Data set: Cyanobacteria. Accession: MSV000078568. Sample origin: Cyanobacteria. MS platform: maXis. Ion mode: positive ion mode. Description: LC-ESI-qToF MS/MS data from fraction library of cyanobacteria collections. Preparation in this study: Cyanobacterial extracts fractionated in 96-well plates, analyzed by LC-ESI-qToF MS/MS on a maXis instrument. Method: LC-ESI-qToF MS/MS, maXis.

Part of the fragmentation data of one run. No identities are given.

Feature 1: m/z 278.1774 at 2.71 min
137.0417: 0.62 | 142.1250: 0.61 | 149.0208: 0.63 | 162.1295: 0.63 | 179.9793: 1.00 | 191.0457: 0.69 | 195.9138: 0.62 | 198.9547: 0.65 | 201.0684: 0.58 | 201.0910: 0.58 | 208.9413: 0.58 | 218.0189: 0.68 | 218.9780: 0.58 | 220.8166: 0.59 | 232.0732: 0.59 | 234.9593: 0.86 | 247.0979: 0.69 | 248.9471: 0.62 | 253.1631: 0.61 | 275.0744: 0.72 | 275.1140: 0.62 | 276.0027: 0.73

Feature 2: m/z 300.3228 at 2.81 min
125.0587: 0.71 | 139.1817: 0.67 | 140.1409: 0.71 | 141.1467: 0.63 | 162.9693: 1.00 | 177.0516: 0.63 | 181.0862: 0.70 | 188.0672: 0.64 | 206.0486: 0.69 | 209.0044: 0.80 | 215.0843: 0.71 | 219.0898: 0.67 | 219.1104: 0.70 | 225.1015: 0.93 | 242.9979: 0.71 | 252.0622: 0.69 | 258.2420: 0.69 | 263.7269: 0.69 | 267.0696: 0.70 | 279.0860: 0.64 | 280.9142: 0.66 | 282.1431: 0.66

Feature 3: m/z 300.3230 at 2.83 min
101.9561: 0.56 | 119.9552: 0.51 | 140.1403: 0.88 | 153.0169: 0.46 | 162.9734: 1.00 | 205.1348: 0.53 | 210.0819: 0.48 | 220.9318: 0.58 | 221.1175: 0.43 | 222.9785: 0.44 | 235.1574: 0.69 | 253.0997: 0.44 | 257.0243: 0.58 | 258.9206: 0.54 | 259.0038: 0.42 | 261.0931: 0.45 | 263.0939: 0.48 | 264.2347: 0.57 | 267.1347: 0.47 | 269.1063: 0.72 | 280.1177: 0.44 | 298.1992: 0.66

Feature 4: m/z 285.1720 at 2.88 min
113.0964: 0.03 | 122.0680: 0.03 | 124.0217: 0.03 | 128.1423: 0.03 | 132.0854: 0.03 | 149.0213: 0.04 | 173.0967: 0.03 | 178.1171: 0.09 | 178.9982: 0.03 | 193.0924: 0.04 | 195.0942: 0.03 | 196.0572: 0.03 | 196.1353: 0.03 | 205.0787: 0.04 | 205.1298: 1.00 | 206.1336: 0.17 | 207.0299: 0.05 | 217.1238: 0.03 | 223.1473: 0.04 | 244.0636: 0.03 | 269.1555: 0.04 | 283.1490: 0.03

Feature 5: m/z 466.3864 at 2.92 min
159.1270: 0.14 | 175.1449: 0.14 | 187.1132: 0.10 | 191.0512: 0.09 | 209.1323: 0.18 | 214.1626: 0.09 | 223.1471: 0.09 | 228.1425: 0.11 | 243.1656: 0.11 | 302.1695: 0.12 | 319.2414: 0.13 | 336.0597: 0.10 | 337.2495: 0.50 | 338.2557: 0.13 | 339.2596: 0.09 | 339.3512: 0.09 | 412.2832: 1.00 | 413.2864: 0.36 | 430.2950: 0.72 | 431.2980: 0.29 | 448.3026: 0.22 | 449.3053: 0.10

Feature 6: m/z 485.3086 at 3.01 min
177.1337: 0.49 | 179.9607: 0.47 | 186.9226: 0.57 | 271.9442: 0.59 | 275.1270: 0.56 | 275.1567: 0.49 | 296.1455: 0.56 | 298.0425: 0.53 | 335.0715: 0.52 | 337.0489: 0.66 | 386.0133: 0.51 | 387.1442: 0.53 | 412.2794: 0.60 | 413.2711: 1.00 | 422.1617: 0.55 | 430.2900: 0.68 | 449.1677: 0.58 | 458.0177: 0.51 | 470.0858: 0.61 | 470.2917: 0.51 | 471.2862: 0.75 | 483.1979: 0.52

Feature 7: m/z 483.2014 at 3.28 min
174.0297: 0.92 | 187.0204: 0.71 | 214.1045: 0.81 | 227.0823: 0.76 | 249.0787: 0.73 | 268.9036: 0.97 | 270.9734: 0.69 | 278.1324: 0.79 | 358.0873: 0.68 | 363.3943: 1.00 | 369.0691: 0.79 | 394.8490: 0.73 | 401.1141: 0.82 | 403.2134: 0.74 | 406.2883: 0.76 | 418.0334: 0.68 | 418.1433: 0.77 | 426.5234: 0.81 | 428.2103: 0.68 | 439.1474: 0.85 | 442.1134: 0.84 | 481.2678: 0.76

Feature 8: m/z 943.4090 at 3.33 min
207.0670: 0.03 | 268.1214: 0.04 | 325.0496: 0.03 | 354.1333: 0.04 | 354.2944: 0.03 | 405.6756: 0.04 | 445.1701: 0.04 | 447.0701: 0.03 | 449.0585: 0.04 | 483.0547: 0.03 | 483.1255: 1.00 | 484.1275: 0.37 | 485.0558: 0.04 | 485.1285: 0.10 | 485.5194: 0.04 | 486.1505: 0.04 | 631.3531: 0.04 | 686.4783: 0.05 | 712.6808: 0.05 | 737.9460: 0.04 | 826.6785: 0.04 | 827.1649: 0.04

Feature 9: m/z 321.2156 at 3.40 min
52.9294: 0.21 | 143.0828: 0.20 | 157.9102: 0.25 | 162.9713: 1.00 | 164.9707: 0.21 | 179.8058: 0.23 | 181.9820: 0.19 | 187.1078: 0.20 | 203.0203: 0.21 | 205.1726: 0.19 | 224.9882: 0.20 | 226.0552: 0.24 | 228.0344: 0.23 | 234.0907: 0.20 | 238.2348: 0.19 | 240.9837: 0.82 | 249.1576: 0.21 | 259.0043: 0.21 | 259.2058: 0.24 | 267.0665: 0.21 | 319.1414: 0.34 | 319.2206: 0.31

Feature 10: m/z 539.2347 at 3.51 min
165.1027: 0.55 | 174.0220: 0.60 | 200.9949: 0.58 | 207.0607: 0.65 | 241.1185: 0.58 | 305.1692: 0.53 | 349.1694: 0.55 | 358.1291: 0.52 | 358.8978: 0.65 | 401.2260: 0.52 | 405.0782: 0.61 | 421.9901: 0.57 | 427.8771: 0.64 | 449.1298: 0.53 | 451.8331: 0.64 | 476.0638: 0.74 | 489.4968: 0.62 | 498.4941: 0.55 | 517.1769: 0.57 | 524.2659: 0.60 | 537.2425: 1.00 | 537.2866: 0.56

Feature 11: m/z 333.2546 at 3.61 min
149.0887: 0.41 | 156.0923: 0.41 | 165.0363: 0.39 | 179.9621: 0.61 | 193.0451: 0.40 | 205.9343: 0.40 | 209.0677: 0.39 | 226.9716: 0.40 | 233.1536: 0.48 | 243.9264: 0.46 | 250.0850: 0.47 | 257.9767: 0.92 | 265.9130: 0.48 | 271.2030: 0.39 | 289.0816: 0.60 | 289.9078: 0.38 | 292.9485: 0.51 | 294.9150: 0.45 | 309.1245: 0.39 | 317.2035: 0.43 | 331.1861: 1.00 | 331.2307: 0.60

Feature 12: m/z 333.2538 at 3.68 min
91.8828: 0.40 | 97.0808: 0.42 | 101.9543: 0.45 | 102.0304: 0.42 | 163.0328: 0.49 | 179.9590: 0.41 | 183.0357: 0.43 | 197.1619: 0.49 | 236.9292: 0.50 | 240.9886: 0.38 | 244.0009: 0.38 | 255.9030: 0.41 | 257.9711: 1.00 | 258.8307: 0.38 | 271.8555: 0.48 | 274.2232: 0.47 | 274.8531: 0.43 | 293.2313: 0.46 | 296.0667: 0.40 | 322.0565: 0.40 | 331.1893: 0.86 | 333.2508: 0.62

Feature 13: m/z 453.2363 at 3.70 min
179.0643: 0.49 | 207.1410: 0.49 | 232.2699: 0.54 | 241.1738: 0.44 | 287.0917: 0.47 | 315.1400: 0.41 | 318.8783: 0.57 | 319.2195: 0.44 | 325.1888: 0.56 | 329.0005: 0.43 | 344.1629: 0.46 | 349.8983: 0.44 | 357.8801: 0.41 | 361.1404: 0.46 | 368.4078: 0.54 | 390.2356: 0.48 | 394.6552: 0.56 | 411.2050: 0.46 | 414.2779: 0.51 | 443.2564: 0.56 | 450.2185: 0.76 | 451.1071: 1.00

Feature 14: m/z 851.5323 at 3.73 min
241.1150: 0.08 | 273.1416: 0.09 | 277.1307: 0.08 | 335.1111: 0.09 | 437.1895: 1.00 | 438.1982: 0.36 | 439.1970: 0.12 | 556.7889: 0.08 | 561.6930: 0.08 | 588.2577: 0.07 | 597.4500: 0.08 | 599.1392: 0.08 | 606.2284: 0.10 | 609.3439: 0.09 | 614.2320: 0.09 | 679.6886: 0.08 | 691.8107: 0.09 | 724.3242: 0.08 | 740.6335: 0.09 | 746.7065: 0.09 | 807.9578: 0.10 | 842.7181: 0.08

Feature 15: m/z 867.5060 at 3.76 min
250.0939: 0.03 | 273.1363: 0.03 | 385.8602: 0.03 | 401.1615: 0.03 | 432.2014: 0.03 | 437.1873: 0.31 | 438.1958: 0.18 | 438.2632: 0.04 | 439.1947: 0.05 | 448.2225: 0.04 | 449.2158: 0.07 | 450.2201: 0.11 | 452.2173: 0.04 | 453.0048: 0.04 | 453.1648: 1.00 | 454.1726: 0.22 | 455.1666: 0.15 | 456.1588: 0.04 | 469.0500: 0.03 | 590.0497: 0.03 | 730.5075: 0.03 | 796.8013: 0.03

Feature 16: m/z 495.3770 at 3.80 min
164.9314: 0.19 | 193.0451: 0.18 | 207.1097: 0.17 | 216.1451: 0.21 | 221.0797: 0.19 | 226.9595: 0.20 | 235.0973: 0.79 | 237.1104: 0.21 | 241.1030: 0.19 | 251.1693: 0.17 | 253.1097: 0.52 | 255.1256: 0.19 | 267.1248: 1.00 | 268.1346: 0.23 | 271.1173: 0.44 | 275.1171: 0.21 | 285.1367: 0.52 | 303.1448: 0.58 | 364.0930: 0.17 | 405.9637: 0.24 | 437.2563: 0.20 | 475.1913: 0.19

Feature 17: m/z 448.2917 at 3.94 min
182.9282: 0.79 | 197.1370: 0.67 | 214.9269: 0.79 | 216.1072: 0.70 | 216.8920: 0.70 | 247.0886: 0.67 | 253.9427: 0.83 | 265.0993: 0.84 | 281.1413: 0.63 | 289.9318: 0.67 | 292.8977: 0.71 | 328.8280: 0.70 | 334.8569: 0.75 | 342.8321: 0.84 | 372.9183: 0.63 | 373.1553: 0.73 | 378.8681: 0.68 | 388.8872: 0.73 | 402.8585: 0.68 | 406.7505: 1.00 | 429.6577: 0.87 | 446.2548: 0.68

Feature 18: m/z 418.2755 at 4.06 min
136.9719: 0.61 | 148.1136: 0.63 | 189.2291: 0.61 | 227.0528: 0.66 | 230.1884: 0.54 | 235.0998: 0.59 | 245.8983: 0.63 | 250.1451: 0.54 | 280.8946: 0.63 | 300.9118: 0.53 | 303.8014: 0.52 | 316.8495: 0.52 | 318.1176: 1.00 | 334.9263: 0.61 | 341.2091: 0.67 | 342.8581: 0.63 | 346.4086: 0.55 | 347.9809: 0.52 | 350.9162: 0.52 | 382.2355: 0.84 | 384.1159: 0.54 | 399.1841: 0.65

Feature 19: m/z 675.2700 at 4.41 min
135.0576: 0.46 | 163.0396: 0.61 | 179.0895: 0.42 | 207.0616: 1.00 | 237.0731: 0.43 | 243.9277: 0.33 | 276.1627: 0.30 | 313.1772: 0.32 | 431.8529: 0.34 | 461.2757: 0.30 | 474.1575: 0.45 | 529.4489: 0.41 | 550.7798: 0.38 | 552.0552: 0.35 | 576.7723: 0.38 | 577.3316: 0.30 | 595.7722: 0.46 | 599.4503: 0.32 | 604.4698: 0.32 | 612.7525: 0.35 | 637.8734: 0.38 | 675.2695: 0.31

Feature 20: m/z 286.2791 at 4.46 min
86.0574: 0.05 | 88.0778: 0.10 | 104.0634: 0.06 | 129.0502: 0.06 | 141.1240: 0.06 | 149.0192: 0.05 | 162.9673: 0.06 | 173.0897: 0.07 | 183.1736: 0.06 | 207.1025: 0.05 | 227.1957: 0.06 | 228.0147: 0.06 | 235.1346: 0.07 | 237.9659: 0.08 | 238.9093: 0.06 | 240.2247: 0.06 | 268.2269: 1.00 | 269.2307: 0.13 | 270.2307: 0.06 | 271.2113: 0.07 | 277.1595: 0.09 | 284.2960: 0.11

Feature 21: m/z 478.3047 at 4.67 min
158.9525: 0.50 | 167.1037: 0.50 | 224.9139: 0.58 | 234.9505: 0.51 | 250.8572: 0.57 | 255.1401: 0.55 | 257.1499: 0.56 | 273.1275: 0.67 | 325.9404: 1.00 | 335.8523: 0.74 | 364.2077: 0.49 | 380.8972: 0.65 | 383.9134: 0.65 | 386.4053: 0.58 | 394.8976: 0.51 | 395.2180: 0.50 | 408.3460: 0.57 | 410.0288: 0.61 | 440.7767: 0.50 | 476.2119: 0.80 | 476.2462: 0.92 | 476.7901: 0.55

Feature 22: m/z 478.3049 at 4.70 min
166.0045: 0.59 | 214.9827: 0.74 | 277.8778: 0.70 | 289.1704: 0.96 | 298.9029: 0.77 | 309.8920: 0.75 | 326.0484: 0.93 | 369.3687: 0.62 | 379.8068: 0.71 | 382.8654: 0.59 | 399.3358: 0.65 | 404.9671: 0.65 | 418.5070: 0.67 | 424.9973: 1.00 | 429.7369: 0.65 | 435.4076: 0.67 | 436.4713: 0.68 | 441.4123: 0.64 | 453.9308: 0.72 | 471.3393: 0.65 | 476.2120: 0.67 | 476.2531: 0.74

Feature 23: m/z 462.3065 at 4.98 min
104.0368: 0.98 | 176.1056: 0.85 | 210.0741: 0.72 | 219.7570: 0.77 | 229.1697: 0.69 | 259.8993: 0.92 | 281.1057: 0.82 | 282.2012: 0.79 | 327.8952: 0.77 | 344.2720: 0.84 | 354.0185: 1.00 | 364.8432: 0.79 | 373.9081: 0.72 | 375.4143: 0.87 | 390.8199: 0.72 | 392.3755: 0.70 | 394.9184: 0.75 | 405.6530: 1.00 | 412.8677: 0.75 | 433.0570: 0.75 | 440.7569: 0.82 | 442.7479: 0.79

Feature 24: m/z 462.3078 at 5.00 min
166.8521: 0.80 | 213.0702: 0.76 | 243.8622: 0.96 | 245.9770: 0.84 | 248.9449: 0.74 | 260.9398: 0.84 | 290.8689: 0.92 | 346.9580: 0.88 | 352.1822: 0.94 | 357.2160: 0.84 | 368.9487: 0.86 | 373.8387: 0.80 | 377.8900: 0.98 | 379.0205: 0.82 | 381.4265: 1.00 | 397.8703: 0.90 | 410.9894: 0.73 | 430.0925: 0.92 | 441.3545: 0.82 | 442.7269: 0.90 | 447.4294: 0.73 | 460.2244: 0.73

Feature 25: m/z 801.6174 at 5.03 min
309.3116: 0.55 | 535.7413: 0.69 | 537.7654: 0.60 | 568.6710: 0.56 | 589.7495: 0.60 | 600.2546: 0.56 | 624.7275: 0.55 | 654.2477: 0.57 | 663.7297: 0.57 | 674.3907: 0.67 | 683.8715: 0.57 | 688.3024: 0.67 | 696.7554: 0.67 | 702.9041: 0.60 | 705.7515: 0.60 | 711.5793: 0.87 | 720.1896: 0.67 | 729.6794: 1.00 | 741.1317: 0.60 | 780.5543: 0.63 | 782.8468: 0.55 | 790.3654: 0.59

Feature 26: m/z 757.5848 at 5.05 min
150.0997: 0.77 | 184.0640: 0.62 | 338.1844: 0.71 | 374.2587: 0.62 | 454.2798: 0.60 | 479.0455: 0.60 | 489.8737: 0.91 | 533.3578: 0.81 | 538.8921: 0.63 | 585.0129: 0.59 | 593.6901: 0.59 | 633.8186: 0.75 | 633.9684: 0.74 | 649.6945: 0.81 | 671.2109: 0.71 | 681.1990: 0.68 | 681.8744: 0.72 | 686.3093: 1.00 | 686.7317: 0.60 | 689.1537: 0.84 | 707.4179: 0.63 | 753.5131: 0.72

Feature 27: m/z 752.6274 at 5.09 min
130.0329: 0.84 | 233.1910: 0.86 | 303.1467: 1.00 | 338.2350: 0.64 | 446.2972: 0.84 | 464.8122: 0.75 | 467.8206: 0.87 | 504.7803: 0.62 | 533.6003: 0.79 | 539.9957: 0.62 | 579.7432: 0.64 | 594.6980: 0.75 | 606.8392: 0.80 | 620.7581: 0.66 | 626.7823: 0.66 | 633.7272: 0.66 | 638.7169: 0.89 | 641.2393: 0.77 | 641.8038: 0.75 | 662.8878: 0.84 | 665.2418: 0.86 | 673.0876: 0.66

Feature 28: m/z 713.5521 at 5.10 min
107.0482: 0.85 | 232.9172: 0.79 | 283.0872: 0.81 | 299.1850: 0.96 | 367.1840: 0.83 | 440.8854: 0.77 | 441.2993: 1.00 | 441.8806: 0.96 | 530.9734: 0.79 | 547.0383: 0.81 | 562.2661: 0.79 | 571.7915: 0.83 | 586.7164: 0.92 | 604.2185: 0.85 | 612.3074: 0.85 | 621.5213: 0.79 | 625.7707: 0.77 | 636.0432: 0.89 | 664.8356: 1.00 | 668.6950: 0.85 | 710.0012: 0.83 | 710.4713: 0.96

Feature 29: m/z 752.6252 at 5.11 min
233.1815: 0.69 | 265.0932: 0.79 | 275.2433: 0.71 | 293.9072: 0.85 | 302.0144: 0.73 | 338.2602: 0.85 | 455.3140: 0.77 | 466.7833: 0.96 | 529.8184: 0.73 | 541.1705: 0.69 | 555.1957: 0.73 | 582.8038: 0.86 | 600.8234: 0.71 | 607.7263: 0.81 | 621.7098: 0.75 | 632.7399: 0.75 | 647.7208: 0.73 | 653.7927: 0.75 | 657.7118: 1.00 | 685.8797: 0.81 | 688.7389: 0.83 | 736.4611: 0.83

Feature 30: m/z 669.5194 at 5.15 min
150.0242: 0.77 | 158.9606: 0.72 | 200.2434: 1.00 | 207.1396: 0.68 | 236.2098: 0.58 | 349.0747: 0.71 | 371.1620: 0.74 | 394.8555: 0.55 | 439.7885: 0.55 | 454.7975: 0.57 | 513.9938: 0.78 | 514.9238: 0.78 | 536.3219: 0.75 | 549.9765: 0.77 | 554.8271: 0.60 | 566.4663: 0.71 | 582.7432: 0.83 | 597.2111: 0.69 | 606.5513: 0.62 | 610.0461: 0.55 | 647.3126: 0.58 | 659.1437: 0.72

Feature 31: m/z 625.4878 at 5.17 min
109.0966: 0.82 | 199.0900: 0.76 | 205.1020: 0.72 | 215.0822: 0.80 | 271.1516: 0.88 | 278.0938: 0.70 | 301.1681: 0.74 | 331.3528: 0.88 | 335.8091: 0.90 | 362.8840: 0.86 | 378.8228: 0.76 | 415.8328: 0.90 | 438.8367: 0.82 | 447.1639: 0.76 | 490.8513: 0.80 | 505.2815: 0.88 | 507.9109: 1.00 | 523.7941: 1.00 | 529.8512: 0.88 | 591.9932: 0.74 | 596.7481: 0.78 | 608.0363: 1.00

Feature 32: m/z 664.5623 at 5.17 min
123.0796: 1.00 | 226.9454: 0.72 | 233.1879: 0.85 | 274.1453: 0.75 | 296.8732: 0.63 | 299.2233: 0.67 | 303.1434: 0.70 | 331.1753: 0.67 | 357.1331: 0.68 | 429.1147: 0.82 | 482.8812: 0.70 | 501.4148: 0.87 | 537.3170: 0.87 | 562.3141: 0.65 | 566.3895: 0.67 | 583.8477: 0.70 | 598.8307: 0.90 | 599.7905: 0.70 | 603.1730: 0.82 | 603.7156: 0.63 | 616.8078: 0.85 | 662.4597: 0.75

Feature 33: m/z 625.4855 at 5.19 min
90.9735: 0.71 | 127.0323: 0.69 | 186.0845: 0.67 | 340.8202: 0.79 | 351.1592: 0.64 | 356.9147: 0.82 | 363.0886: 0.75 | 410.8680: 0.72 | 417.0673: 0.67 | 437.3077: 0.75 | 450.8664: 0.64 | 471.8020: 1.00 | 493.1112: 0.67 | 496.3249: 0.90 | 500.8264: 0.69 | 514.3582: 0.64 | 528.2350: 0.71 | 532.8282: 0.77 | 542.8158: 0.66 | 543.8271: 0.79 | 544.7836: 0.72 | 549.2101: 0.69

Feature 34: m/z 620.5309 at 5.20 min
147.0791: 0.83 | 189.0324: 0.61 | 226.9491: 1.00 | 233.1848: 0.64 | 249.1551: 0.64 | 257.1120: 0.88 | 267.1193: 0.58 | 331.1860: 0.71 | 349.2598: 0.74 | 362.8080: 0.86 | 374.8336: 0.59 | 412.8268: 0.62 | 417.2258: 0.71 | 417.2542: 0.58 | 446.1501: 0.67 | 458.0917: 0.62 | 466.8181: 0.58 | 480.7316: 0.73 | 501.0046: 0.71 | 560.3476: 0.59 | 566.8156: 0.61 | 577.1536: 0.61

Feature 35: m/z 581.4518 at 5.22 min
169.1012: 0.62 | 170.0938: 0.81 | 232.9236: 0.79 | 233.0724: 0.69 | 292.8917: 0.62 | 311.9382: 0.67 | 335.0582: 0.62 | 347.1654: 0.67 | 355.8517: 0.78 | 358.9707: 0.69 | 388.3919: 0.72 | 390.8392: 0.64 | 426.1843: 0.83 | 447.9175: 0.62 | 466.8183: 0.64 | 474.7680: 0.76 | 497.7849: 0.64 | 504.8923: 0.66 | 528.8026: 0.78 | 534.2305: 0.81 | 566.0958: 1.00 | 579.3295: 0.62

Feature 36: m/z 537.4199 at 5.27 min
140.1039: 0.54 | 156.0703: 0.43 | 162.9748: 0.49 | 170.0884: 0.37 | 198.1054: 0.58 | 215.0831: 0.50 | 226.9512: 0.42 | 227.1191: 1.00 | 288.1470: 0.42 | 289.8951: 0.43 | 315.1588: 0.49 | 353.9017: 0.48 | 367.0659: 0.42 | 407.1447: 0.56 | 416.8028: 0.55 | 421.8399: 0.50 | 426.9484: 0.57 | 450.8492: 0.51 | 494.1013: 0.43 | 535.2608: 0.56

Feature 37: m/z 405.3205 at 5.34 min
167.0139: 0.62 | 209.0741: 0.49 | 261.9081: 0.60 | 268.8785: 0.45 | 274.0956: 0.58 | 280.8884: 0.60 | 293.1355: 0.48 | 295.1780: 0.44 | 302.0526: 0.59 | 346.8946: 0.61 | 351.1293: 0.52 | 387.1571: 1.00 | 403.2469: 0.55

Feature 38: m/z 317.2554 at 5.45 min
116.0664: 0.43 | 123.1172: 0.43 | 156.0929: 0.39 | 166.8007: 0.40 | 180.9505: 0.41 | 184.0288: 0.50 | 188.0189: 0.43 | 209.1435: 0.39 | 236.0689: 0.39 | 237.7935: 0.42 | 242.9277: 0.42 | 260.9270: 0.39 | 261.9342: 0.43 | 264.0934: 0.49 | 273.0756: 0.44 | 275.9343: 0.54 | 281.9037: 0.68 | 290.0277: 0.42 | 292.1907: 0.44 | 299.9503: 0.46 | 315.0605: 0.47 | 315.2210: 1.00

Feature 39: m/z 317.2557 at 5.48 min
91.9500: 0.51 | 162.9718: 1.00 | 171.0842: 0.67 | 199.9277: 0.68 | 203.0663: 0.48 | 204.1142: 0.70 | 206.9273: 0.52 | 224.9024: 0.70 | 258.2814: 0.55 | 258.9567: 0.60 | 262.9851: 0.71 | 264.8668: 0.51 | 265.1649: 0.81 | 266.1445: 0.74 | 293.1234: 0.77 | 298.3392: 0.52 | 301.2130: 0.49 | 308.2165: 0.66 | 308.9402: 0.66 | 311.3094: 0.78 | 315.1727: 0.58 | 315.2265: 0.84

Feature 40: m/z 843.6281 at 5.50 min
181.1217: 0.28 | 226.9454: 0.30 | 414.8963: 0.26 | 453.1895: 0.26 | 454.1772: 0.27 | 478.2217: 0.28 | 552.3209: 0.27 | 569.3285: 0.91 | 570.3378: 0.56 | 650.7692: 0.29 | 677.1937: 0.29 | 692.6888: 0.27 | 710.2726: 0.28 | 730.4103: 1.00 | 731.4039: 0.96 | 734.1900: 0.27 | 762.7242: 0.35 | 763.2245: 0.34 | 797.3339: 0.30 | 797.7722: 0.34 | 815.4977: 0.28 | 834.4466: 0.37

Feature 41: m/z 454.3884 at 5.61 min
175.0770: 0.84 | 178.0015: 0.73 | 209.0109: 0.66 | 217.1242: 0.73 | 278.0373: 0.77 | 295.3457: 0.98 | 320.9052: 0.79 | 327.8660: 0.71 | 353.0340: 0.73 | 357.0352: 0.71 | 370.8890: 0.82 | 380.8551: 0.91 | 396.0777: 0.64 | 430.2160: 0.89 | 437.3745: 0.68 | 437.7283: 0.68 | 438.3239: 0.73 | 440.8358: 0.66 | 442.1237: 1.00 | 451.2943: 0.88

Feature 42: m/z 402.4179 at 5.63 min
120.0864: 0.18 | 142.0661: 0.22 | 209.0973: 0.22 | 221.8802: 0.28 | 227.1974: 0.19 | 231.0957: 0.22 | 271.1483: 0.39 | 276.2384: 0.23 | 278.2000: 0.18 | 281.7264: 0.22 | 283.2638: 1.00 | 284.2620: 0.18 | 292.0239: 0.22 | 292.1390: 0.22 | 305.9636: 0.21 | 309.2691: 0.19 | 322.9478: 0.21 | 351.0923: 0.18 | 355.7879: 0.19 | 374.1926: 0.20 | 375.8846: 0.19 | 383.2769: 0.32

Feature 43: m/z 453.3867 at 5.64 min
135.1151: 0.23 | 156.0727: 0.31 | 191.9962: 0.24 | 210.0596: 0.23 | 216.9100: 0.23 | 222.8860: 0.26 | 254.7430: 0.26 | 263.0848: 0.26 | 296.9756: 0.26 | 306.2487: 0.24 | 306.7852: 0.27 | 318.0910: 0.29 | 348.8617: 0.28 | 377.2197: 0.23 | 400.3465: 0.26 | 409.1187: 0.25 | 413.2698: 0.25 | 420.4104: 0.29 | 435.3037: 0.23 | 440.1545: 0.23 | 450.2924: 1.00 | 451.2919: 0.70

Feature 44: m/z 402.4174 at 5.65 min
95.0461: 0.56 | 120.0994: 0.59 | 121.1003: 0.77 | 142.0731: 0.77 | 148.8996: 0.51 | 220.9294: 0.53 | 240.9831: 0.57 | 270.2344: 0.64 | 271.0038: 0.59 | 283.2574: 1.00 | 284.2714: 0.52 | 285.1839: 0.59 | 293.1318: 0.89 | 295.8826: 0.47 | 297.1335: 0.48 | 304.8988: 0.57 | 361.9137: 0.68 | 365.8771: 0.61 | 374.0651: 0.55 | 381.7174: 0.48 | 382.3437: 0.49 | 383.8707: 0.65

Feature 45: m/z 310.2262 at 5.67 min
148.0509: 0.84 | 152.9410: 0.79 | 154.9386: 0.73 | 154.9807: 0.68 | 158.8899: 0.77 | 164.9191: 0.73 | 170.1481: 0.68 | 171.1624: 0.79 | 198.1026: 0.82 | 205.0162: 0.66 | 218.1046: 0.80 | 223.0881: 0.68 | 235.1277: 0.77 | 252.1829: 0.79 | 252.8914: 0.82 | 254.9305: 0.62 | 258.0284: 0.80 | 263.0719: 1.00 | 276.0164: 0.77 | 290.8887: 0.80 | 291.0109: 0.95 | 308.1365: 0.71

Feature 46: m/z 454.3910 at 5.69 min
170.9696: 0.84 | 184.9530: 0.82 | 240.9833: 0.67 | 250.8669: 0.74 | 286.8469: 0.77 | 304.9130: 0.65 | 317.1726: 0.77 | 341.2034: 0.68 | 371.0001: 0.91 | 389.1962: 0.68 | 396.1885: 0.95 | 401.2473: 0.86 | 407.7114: 0.86 | 411.3522: 0.81 | 413.2661: 0.74 | 416.6691: 1.00 | 417.9904: 0.75 | 433.3091: 0.79 | 434.9844: 0.70 | 449.1794: 0.74 | 451.3018: 0.63 | 452.2451: 0.67

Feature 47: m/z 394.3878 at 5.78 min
156.1376: 0.77 | 158.9052: 0.89 | 179.1078: 0.69 | 250.8797: 0.83 | 251.0751: 0.83 | 251.1351: 0.72 | 257.0323: 0.64 | 295.0346: 1.00 | 303.1226: 0.91 | 317.2188: 0.81 | 326.0524: 0.72 | 331.9327: 0.78 | 332.1539: 0.91 | 333.1339: 0.83 | 337.2001: 0.69 | 337.9240: 0.67 | 341.9272: 0.80 | 343.6996: 0.72 | 344.3752: 0.80 | 356.2047: 0.73 | 362.2322: 0.67 | 392.2491: 0.77

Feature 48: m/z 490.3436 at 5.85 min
161.1127: 0.71 | 196.1020: 0.92 | 246.1232: 0.62 | 254.1461: 0.77 | 282.8964: 0.71 | 293.8389: 0.63 | 296.8658: 0.62 | 321.2114: 0.63 | 342.8031: 0.68 | 343.3486: 1.00 | 362.1900: 0.72 | 401.9568: 0.63 | 406.1773: 0.95 | 411.9372: 0.71 | 430.8773: 0.62 | 447.2306: 0.71 | 448.9030: 0.71 | 456.7462: 0.72 | 460.1916: 0.65 | 470.0912: 0.71 | 470.2509: 0.95 | 488.3009: 0.98

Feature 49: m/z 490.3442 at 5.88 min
135.0755: 0.54 | 138.1061: 0.66 | 152.0559: 0.58 | 159.9676: 0.65 | 220.9319: 0.59 | 280.1910: 0.61 | 288.9199: 0.60 | 325.2037: 0.61 | 342.8983: 0.81 | 350.8898: 0.63 | 366.9202: 0.58 | 377.1074: 0.65 | 401.1598: 1.00 | 401.9499: 0.53 | 409.1552: 0.53 | 421.0219: 0.55 | 430.0083: 0.54 | 430.7927: 0.59 | 443.2003: 0.54 | 449.8936: 0.58 | 453.9467: 0.67 | 464.3476: 0.54

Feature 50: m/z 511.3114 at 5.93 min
107.9662: 0.44 | 111.0422: 0.41 | 200.9780: 0.39 | 230.0757: 0.84 | 232.0185: 0.39 | 255.0157: 0.46 | 271.1375: 0.42 | 272.1412: 0.53 | 290.3384: 0.44 | 315.1722: 0.48 | 318.8539: 0.40 | 341.2014: 0.43 | 364.8416: 0.48 | 375.8910: 0.38 | 385.3959: 0.44 | 397.2100: 0.45 | 414.1786: 1.00 | 415.2066: 0.41 | 440.3498: 0.39 | 469.1071: 0.44 | 476.2202: 0.49 | 479.3523: 0.42

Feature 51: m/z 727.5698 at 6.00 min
133.0891: 0.76 | 162.0130: 0.87 | 177.9957: 0.82 | 185.0906: 0.75 | 204.0737: 0.89 | 272.1512: 0.71 | 343.2154: 0.71 | 389.2031: 0.73 | 422.9066: 0.73 | 444.8299: 0.71 | 528.3252: 0.85 | 540.2672: 0.71 | 548.8123: 0.80 | 562.5484: 0.82 | 599.7350: 0.80 | 600.2469: 0.75 | 613.3657: 0.80 | 624.2024: 0.82 | 632.7389: 0.82 | 639.7216: 1.00 | 684.8730: 0.76 | 724.5777: 0.82

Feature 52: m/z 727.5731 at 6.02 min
158.9676: 0.79 | 159.0755: 0.95 | 211.1451: 1.00 | 239.1421: 0.70 | 249.1107: 0.66 | 256.3049: 0.68 | 301.1433: 0.77 | 301.9693: 0.71 | 382.2072: 0.73 | 414.2629: 0.71 | 417.2170: 0.66 | 544.8153: 0.66 | 600.1452: 0.71 | 615.1964: 0.89 | 617.3010: 0.80 | 646.7736: 0.66 | 651.7940: 0.86 | 653.2886: 0.70 | 667.0128: 0.75 | 668.6586: 0.75 | 723.5236: 0.71 | 723.8019: 0.80

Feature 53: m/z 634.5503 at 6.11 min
131.0655: 0.65 | 159.9608: 0.60 | 226.9468: 0.75 | 301.1408: 0.65 | 310.9061: 1.00 | 319.2073: 0.62 | 344.1688: 0.65 | 359.2164: 0.62 | 404.8920: 0.86 | 405.2805: 0.68 | 420.8197: 0.89 | 423.8134: 0.67 | 440.9953: 0.59 | 448.9591: 0.76 | 451.1673: 0.62 | 503.7711: 0.76 | 513.2629: 0.65 | 519.1955: 0.60 | 585.1668: 0.75 | 593.9761: 0.71 | 617.4171: 0.65 | 617.5750: 0.73

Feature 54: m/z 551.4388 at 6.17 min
135.0596: 0.42 | 170.0912: 0.42 | 171.0424: 0.45 | 186.0861: 0.43 | 199.1124: 0.39 | 306.8935: 0.45 | 315.8696: 0.42 | 320.0963: 0.44 | 326.9620: 0.40 | 380.8083: 0.43 | 407.7547: 0.48 | 418.5113: 0.43 | 422.8135: 0.38 | 453.8293: 0.46 | 457.8318: 0.57 | 465.2446: 1.00 | 477.3297: 0.41 | 493.6947: 0.55 | 525.0425: 0.57 | 541.0135: 0.43 | 549.1354: 0.44 | 549.2660: 0.53

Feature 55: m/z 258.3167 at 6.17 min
134.9556: 0.45 | 137.0141: 0.41 | 146.0214: 0.41 | 146.0383: 0.36 | 150.1384: 0.38 | 152.9558: 0.40 | 161.1331: 0.37 | 167.0473: 0.55 | 175.9892: 0.50 | 178.9879: 0.39 | 188.1169: 0.65 | 200.9447: 0.38 | 205.1902: 0.43 | 227.1312: 0.42 | 236.9550: 0.52 | 240.1375: 1.00 | 241.1470: 0.52 | 249.1519: 0.41 | 256.1659: 0.36 | 256.2591: 0.25 | 256.2924: 0.38

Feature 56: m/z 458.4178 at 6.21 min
119.0481: 0.11 | 121.0639: 0.13 | 133.0852: 0.35 | 135.0780: 0.12 | 163.1449: 0.12 | 165.0902: 0.22 | 177.1118: 0.24 | 209.1141: 0.12 | 209.1458: 0.11 | 240.1464: 0.14 | 247.1969: 0.15 | 291.2334: 0.15 | 315.1794: 1.00 | 316.1873: 0.32 | 317.1862: 0.11 | 319.3840: 0.13 | 330.9356: 0.11 | 360.8881: 0.11 | 365.1235: 0.12 | 428.4791: 0.11 | 441.3191: 0.77 | 442.3235: 0.22

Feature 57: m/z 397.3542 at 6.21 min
48.9571: 0.08 | 107.0461: 0.13 | 116.1433: 0.07 | 119.0460: 0.07 | 128.1581: 0.08 | 133.0880: 0.07 | 134.0253: 0.08 | 165.0888: 0.29 | 166.0946: 0.06 | 183.0956: 0.13 | 209.1107: 0.15 | 211.1682: 0.08 | 247.2119: 0.08 | 271.1547: 1.00 | 271.2231: 0.07 | 272.1564: 0.29 | 291.2265: 0.15 | 293.2318: 0.06 | 296.2933: 0.06 | 303.2536: 0.08 | 315.2045: 0.08 | 362.1557: 0.07

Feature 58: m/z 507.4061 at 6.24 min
155.0649: 0.79 | 171.0605: 0.49 | 188.0731: 0.56 | 192.1037: 1.00 | 262.1108: 0.49 | 300.9052: 0.44 | 301.2229: 0.49 | 324.8671: 0.42 | 333.2061: 0.49 | 336.8598: 0.44 | 371.1339: 0.62 | 417.0100: 0.45 | 418.9019: 0.49 | 419.2523: 0.49 | 428.9079: 0.52 | 442.2990: 0.48 | 448.3129: 0.42 | 450.2196: 0.42 | 465.1250: 0.44 | 488.1427: 0.42 | 489.9868: 0.42 | 505.3239: 0.47

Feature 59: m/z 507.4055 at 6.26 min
127.0319: 0.45 | 171.0553: 0.57 | 199.0925: 1.00 | 216.0929: 0.46 | 230.1131: 0.63 | 243.1264: 0.75 | 328.3595: 0.48 | 330.7838: 0.51 | 362.7546: 0.48 | 378.8260: 0.48 | 381.8495: 0.44 | 416.9734: 0.49 | 421.2173: 0.92 | 434.2289: 0.45 | 437.1908: 0.45 | 441.0442: 0.51 | 444.8306: 0.45 | 460.1808: 0.44 | 485.2756: 0.46 | 495.8722: 0.55 | 504.2542: 0.75 | 505.3284: 0.44

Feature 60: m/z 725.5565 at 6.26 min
283.2011: 0.29 | 301.2090: 0.25 | 338.2236: 0.25 | 378.8687: 0.31 | 383.2469: 0.26 | 424.7921: 0.30 | 480.7966: 0.35 | 483.7861: 0.25 | 487.7690: 0.25 | 515.3150: 0.37 | 567.9480: 0.26 | 587.7919: 0.26 | 603.0254: 0.28 | 612.2384: 0.33 | 612.3624: 1.00 | 613.3635: 0.66 | 618.7162: 0.30 | 628.4469: 0.26 | 631.6940: 0.29 | 660.7572: 0.29 | 693.7725: 0.26 | 723.4918: 0.27
